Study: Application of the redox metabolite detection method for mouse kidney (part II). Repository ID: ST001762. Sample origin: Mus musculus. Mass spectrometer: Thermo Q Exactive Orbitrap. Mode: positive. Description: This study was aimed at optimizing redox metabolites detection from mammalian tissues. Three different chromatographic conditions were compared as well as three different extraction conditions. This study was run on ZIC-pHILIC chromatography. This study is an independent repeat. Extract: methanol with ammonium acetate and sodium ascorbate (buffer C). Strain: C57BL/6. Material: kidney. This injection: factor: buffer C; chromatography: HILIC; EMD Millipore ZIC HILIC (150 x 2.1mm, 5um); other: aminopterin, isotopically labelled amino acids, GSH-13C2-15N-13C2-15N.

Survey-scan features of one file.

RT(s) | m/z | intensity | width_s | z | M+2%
249 | 260.160 | 3.8e5 | 37 | - | -
249 | 343.113 | 2.1e5 | 18 | - | -
249 | 160.097 | 1.7e5 | 27 | - | -
249 | 210.043 | 1.3e5 | 21 | - | -
249 | 269.100 | 1.3e5 | 21 | - | -
249 | 368.147 | 8.7e4 | 16 | - | -
249 | 197.128 | 7.4e4 | 13 | - | -
249 | 778.574 | 7.2e4 | 16 | - | -
250 | 276.180 | 9.7e5 | 24 | - | -
250 | 88.022 | 9.5e5 | 25 | - | -
250 | 172.060 | 1.7e5 | 30 | - | -
250 | 256.118 | 1.2e5 | 22 | - | -
250 | 296.135 | 7.8e4 | 15 | - | -
250 | 139.086 | 7.0e4 | 16 | - | -
252 | 191.057 | 1.2e5 | 6 | - | -
253 | 262.176 | 8.0e5 | 27 | 1 | -
253 | 311.070 | 2.4e5 | 22 | - | -
253 | 251.077 | 2.0e5 | 21 | - | -
253 | 297.058 | 1.3e5 | 150 | - | -
253 | 264.107 | 1.2e5 | 27 | - | -
253 | 187.053 | 1.2e5 | 58 | - | -
253 | 216.069 | 1.1e5 | 21 | - | -
253 | 275.160 | 1.0e5 | 40 | - | -
253 | 162.998 | 1.0e5 | 22 | - | -
253 | 249.144 | 9.0e4 | 18 | - | -
254 | 136.023 | 6.0e5 | 21 | - | -
254 | 544.457 | 5.6e5 | 155 | - | -
254 | 273.144 | 2.6e5 | 25 | - | -
254 | 290.207 | 1.6e5 | 25 | - | -
254 | 277.184 | 1.5e5 | 18 | - | -
254 | 879.819 | 1.3e5 | 80 | - | -
254 | 152.057 | 1.2e5 | 27 | - | -
254 | 192.047 | 9.4e4 | 21 | - | -
254 | 105.954 | 7.7e4 | 28 | - | -
256 | 331.057 | 6.0e5 | 22 | 1 | -
256 | 160.133 | 3.5e5 | 24 | - | -
256 | 252.107 | 3.1e5 | 22 | - | -
256 | 311.163 | 2.7e5 | 136 | - | -
256 | 904.830 | 2.6e5 | 126 | 1 | -
256 | 464.373 | 2.5e5 | 163 | - | -
256 | 340.102 | 1.8e5 | 22 | - | -
256 | 199.108 | 1.5e5 | 30 | - | -
256 | 415.042 | 1.5e5 | 93 | - | -
256 | 432.105 | 1.0e5 | 30 | - | -
256 | 293.207 | 8.5e4 | 13 | - | -
256 | 316.150 | 8.2e4 | 25 | - | -
256 | 282.191 | 7.7e4 | 19 | - | -
256 | 279.094 | 7.5e4 | 10 | - | -
257 | 242.099 | 8.8e5 | 25 | 1 | -
257 | 135.030 | 4.3e5 | 24 | 1 | -
257 | 202.107 | 4.1e5 | 27 | - | -
257 | 240.071 | 3.9e5 | 21 | - | -
257 | 407.269 | 3.5e5 | 172 | - | -
257 | 186.076 | 3.0e5 | 43 | - | -
257 | 258.073 | 2.9e5 | 24 | - | -
257 | 347.031 | 2.4e5 | 22 | - | -
257 | 318.202 | 2.4e5 | 25 | - | -
257 | 333.147 | 2.1e5 | 36 | - | -
257 | 184.097 | 2.0e5 | 24 | - | -
257 | 330.102 | 1.3e5 | 15 | - | -
257 | 361.208 | 9.0e4 | 19 | - | -
257 | 576.410 | 7.4e4 | 49 | - | -
259 | 203.052 | 3.7e5 | 18 | - | -
259 | 306.061 | 2.7e5 | 25 | - | -
259 | 265.175 | 2.1e5 | 22 | - | -
259 | 369.149 | 1.8e5 | 21 | - | -
259 | 354.133 | 1.8e5 | 21 | - | -
259 | 416.373 | 1.1e5 | 139 | - | -
259 | 181.070 | 8.8e4 | 6 | - | -
259 | 932.858 | 7.1e4 | 18 | - | -
260 | 267.008 | 1.9e5 | 24 | - | -
260 | 172.080 | 1.3e5 | 27 | - | -
260 | 132.065 | 1.2e5 | 56 | - | -
260 | 234.982 | 1.2e5 | 27 | - | -
260 | 246.114 | 9.7e4 | 21 | - | -
260 | 192.086 | 9.4e4 | 16 | - | -
260 | 245.026 | 9.2e4 | 22 | - | -
260 | 340.268 | 8.9e4 | 65 | - | -
260 | 282.982 | 8.4e4 | 15 | - | -
260 | 339.999 | 7.3e4 | 16 | - | -
262 | 258.108 | 1.9e5 | 21 | - | -
262 | 288.101 | 1.4e5 | 28 | - | -
262 | 163.060 | 1.1e5 | 13 | - | -
262 | 74.099 | 8.5e4 | 37 | - | -
262 | 175.108 | 7.7e4 | 25 | - | -
263 | 366.141 | 1.6e5 | 19 | - | -
263 | 136.055 | 1.5e5 | 18 | - | -
263 | 360.212 | 1.4e5 | 33 | - | -
263 | 274.165 | 7.8e4 | 19 | - | -
263 | 435.300 | 7.5e4 | 12 | - | -
263 | 90.055 | 7.0e4 | 22 | - | -
265 | 146.980 | 6.9e5 | 158 | - | -
265 | 177.106 | 4.3e5 | 31 | - | -
265 | 157.170 | 3.9e5 | 55 | - | -
265 | 263.069 | 3.5e5 | 40 | - | -
265 | 379.238 | 3.0e5 | 163 | - | -
265 | 178.053 | 2.8e5 | 28 | - | -
265 | 180.077 | 2.7e5 | 16 | - | -
265 | 130.050 | 2.7e5 | 34 | - | -
265 | 220.107 | 1.6e5 | 24 | - | -
265 | 355.172 | 1.4e5 | 13 | - | -
265 | 381.188 | 1.3e5 | 31 | - | -
265 | 226.180 | 1.2e5 | 114 | - | -
265 | 437.345 | 1.1e5 | 138 | - | -
265 | 193.064 | 1.0e5 | 36 | - | -
266 | 276.126 | 2.6e5 | 39 | - | -
266 | 259.201 | 2.6e5 | 34 | - | -
266 | 235.074 | 2.0e5 | 27 | - | -
266 | 240.170 | 1.3e5 | 30 | - | -
266 | 160.079 | 1.3e5 | 25 | - | -
266 | 308.127 | 8.5e4 | 27 | - | -
266 | 438.379 | 8.0e4 | 42 | - | -
266 | 250.086 | 7.9e4 | 65 | - | -
266 | 330.191 | 7.1e4 | 15 | - | -
268 | 335.116 | 3.3e5 | 19 | 1 | -
268 | 290.058 | 3.1e5 | 22 | - | -
268 | 271.092 | 2.2e5 | 21 | - | -
268 | 572.489 | 2.0e5 | 136 | 1 | -
268 | 240.035 | 1.9e5 | 25 | - | -
268 | 177.095 | 1.7e5 | 25 | - | -
268 | 298.184 | 8.4e4 | 19 | - | -
269 | 203.102 | 5.9e5 | 25 | - | -
269 | 136.056 | 2.5e5 | 16 | - | -
269 | 136.066 | 1.6e5 | 19 | - | -
269 | 424.110 | 1.5e5 | 15 | - | -
269 | 183.078 | 7.1e4 | 22 | - | -
271 | 119.035 | 2.0e5 | 18 | - | -
271 | 117.102 | 8.2e4 | 39 | - | -
274 | 137.059 | 6.0e5 | 21 | - | -
274 | 448.118 | 1.2e5 | 21 | - | -
274 | 251.000 | 8.3e4 | 48 | - | -
274 | 213.160 | 7.9e4 | 22 | - | -
275 | 297.181 | 3.2e5 | 33 | - | -
275 | 249.121 | 1.2e5 | 13 | - | -
275 | 136.105 | 8.7e4 | 56 | - | -
277 | 250.038 | 4.1e5 | 25 | - | -
277 | 311.037 | 1.9e5 | 33 | - | -
277 | 242.222 | 1.8e5 | 64 | - | -
277 | 139.042 | 1.6e5 | 21 | - | -
277 | 240.134 | 1.4e5 | 33 | - | -
277 | 114.070 | 1.4e5 | 19 | - | -
277 | 217.191 | 8.5e4 | 15 | - | -
277 | 488.358 | 8.4e4 | 50 | - | -
277 | 248.113 | 8.3e4 | 34 | - | -
277 | 192.168 | 7.5e4 | 18 | - | -
278 | 245.059 | 8.1e5 | 37 | - | -
278 | 260.149 | 3.7e5 | 24 | - | -
278 | 446.121 | 3.5e5 | 33 | - | -
278 | 217.082 | 2.1e5 | 21 | - | -
278 | 277.199 | 2.0e5 | 151 | - | -
278 | 141.113 | 1.6e5 | 18 | - | -
278 | 457.221 | 1.6e5 | 31 | - | -
278 | 215.139 | 1.4e5 | 44 | - | -
278 | 152.022 | 1.4e5 | 19 | - | -
278 | 185.092 | 1.3e5 | 34 | - | -
278 | 173.092 | 1.2e5 | 19 | - | -
278 | 402.114 | 1.1e5 | 18 | - | -
278 | 115.087 | 9.4e4 | 18 | - | -
278 | 448.175 | 7.4e4 | 19 | - | -
280 | 114.062 | 1.3e5 | 10 | - | -
280 | 210.134 | 1.2e5 | 25 | - | -
280 | 250.111 | 1.1e5 | 28 | - | -
281 | 419.111 | 2.5e5 | 28 | - | -
281 | 138.055 | 1.8e5 | 24 | - | -
281 | 192.102 | 1.4e5 | 25 | - | -
281 | 380.241 | 1.0e5 | 39 | - | -
283 | 182.030 | 2.5e5 | 24 | - | -
283 | 279.131 | 1.7e5 | 15 | - | -
283 | 366.152 | 8.5e4 | 10 | - | -
283 | 188.176 | 7.1e4 | 36 | - | -
284 | 339.141 | 4.7e5 | 16 | - | -
284 | 115.063 | 3.5e5 | 21 | - | -
284 | 281.099 | 1.2e5 | 19 | - | -
284 | 113.107 | 1.1e5 | 33 | - | -
284 | 200.092 | 8.0e4 | 25 | - | -
284 | 298.096 | 7.0e4 | 21 | - | -
286 | 129.105 | 5.8e5 | 6 | - | -
286 | 136.048 | 3.9e5 | 18 | - | -
286 | 188.037 | 2.6e5 | 30 | - | -
286 | 415.098 | 2.2e5 | 28 | - | -
286 | 815.575 | 8.7e4 | 9 | - | -
286 | 615.229 | 8.6e4 | 15 | - | -
286 | 202.035 | 7.8e4 | 46 | - | -
286 | 123.040 | 7.8e4 | 21 | - | -
286 | 117.091 | 7.8e4 | 12 | - | -
286 | 175.107 | 7.6e4 | 12 | - | -
287 | 146.117 | 7.4e5 | 22 | - | -
287 | 206.066 | 2.1e5 | 62 | - | -
287 | 248.064 | 2.0e5 | 16 | - | -
287 | 156.065 | 1.9e5 | 30 | - | -
287 | 245.149 | 1.7e5 | 46 | - | -
287 | 235.913 | 1.7e5 | 121 | - | -
287 | 233.915 | 1.5e5 | 139 | - | -
287 | 219.136 | 1.4e5 | 6 | - | -
287 | 86.071 | 9.9e4 | 18 | - | -
287 | 726.560 | 9.3e4 | 27 | - | -
287 | 85.028 | 8.8e4 | 22 | - | -
287 | 283.129 | 8.1e4 | 43 | - | -
287 | 317.149 | 7.3e4 | 32 | - | -
289 | 226.082 | 1.1e6 | 22 | 1 | -
